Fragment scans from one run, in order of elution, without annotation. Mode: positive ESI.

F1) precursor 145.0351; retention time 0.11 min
56.9653 <4>;
62.9294 <3>;
71.0494 <2>;
84.9598 <100>;
85.9631 <3>;
86.0964 <3>;
97.0076 <3>;
98.0965 <4>;
99.0441 <6>;
100.1120 <3>;
102.9702 <26>;
120.9808 <12>;
121.9661 <15>;
122.0192 <44>;
128.1070 <2>

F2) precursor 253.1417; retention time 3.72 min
56.9652 <6>;
81.0701 <11>;
87.0442 <7>;
95.0855 <12>;
101.0234 <7>;
105.0693 <7>;
110.0711 <10>;
133.1006 <5>;
149.1325 <10>;
166.0861 <12>;
171.1166 <6>;
194.0949 <6>;
208.0966 <18>;
212.1060 <8>;
236.2014 <6>;
253.1412 <100>

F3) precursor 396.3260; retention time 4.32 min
124.0756 <3>;
139.9856 <3>;
396.3250 <100>

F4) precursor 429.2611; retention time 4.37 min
81.0705 <2>;
84.0810 <3>;
86.0966 <5>;
126.0224 <2>;
215.9751 <3>;
236.9726 <3>;
312.6921 <3>;
429.2617 <100>

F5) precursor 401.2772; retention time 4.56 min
383.2685 <2>;
401.2780 <100>

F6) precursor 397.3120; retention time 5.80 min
59.9960 <35>;
90.9766 <85>;
107.0855 <42>;
109.1010 <39>;
159.1176 <44>;
192.9412 <54>;
220.9349 <58>;
240.8723 <41>;
287.0798 <41>;
288.9185 <43>;
362.2686 <100>

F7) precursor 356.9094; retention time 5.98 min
90.9766 <100>;
220.9348 <64>;
288.9216 <24>

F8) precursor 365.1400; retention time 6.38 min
90.9767 <15>;
190.9307 <3>;
365.1353 <100>

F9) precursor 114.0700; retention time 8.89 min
58.0656 <3>;
70.0655 <4>;
73.0764 <8>;
86.0713 <13>;
114.0663 <100>

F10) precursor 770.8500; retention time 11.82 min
90.9766 <45>;
158.9641 <56>;
226.9516 <100>;
227.9554 <3>;
294.9378 <3>;
362.9265 <17>;
430.9140 <6>

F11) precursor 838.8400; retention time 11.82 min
90.9766 <39>;
158.9641 <54>;
226.9516 <100>;
227.9563 <2>;
294.9382 <5>;
362.9261 <15>;
430.9129 <12>

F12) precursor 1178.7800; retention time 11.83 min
90.9767 <36>;
115.1112 <2>;
158.9642 <49>;
226.9290 <3>;
226.9514 <100>;
362.9258 <11>;
430.9095 <4>;
451.7666 <3>;
871.5543 <3>;
1116.1284 <3>

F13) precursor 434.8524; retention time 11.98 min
57.9676 <5>;
62.9154 <4>;
72.9028 <4>;
90.9767 <100>;
108.9693 <4>;
220.9344 <62>;
248.8996 <5>;
264.8730 <19>;
282.8840 <5>;
288.9223 <23>;
353.3543 <6>

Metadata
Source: Homo sapiens
Acquired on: Q Exactive
Study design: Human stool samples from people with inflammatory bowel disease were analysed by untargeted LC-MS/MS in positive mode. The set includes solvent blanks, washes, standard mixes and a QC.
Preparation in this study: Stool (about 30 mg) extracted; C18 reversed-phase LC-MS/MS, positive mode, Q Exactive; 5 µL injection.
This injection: method: C18 reversed-phase, positive mode, Q Exactive; material: feces; clinical group: inflammatory bowel disease
Title: SEED - Hyperbaric
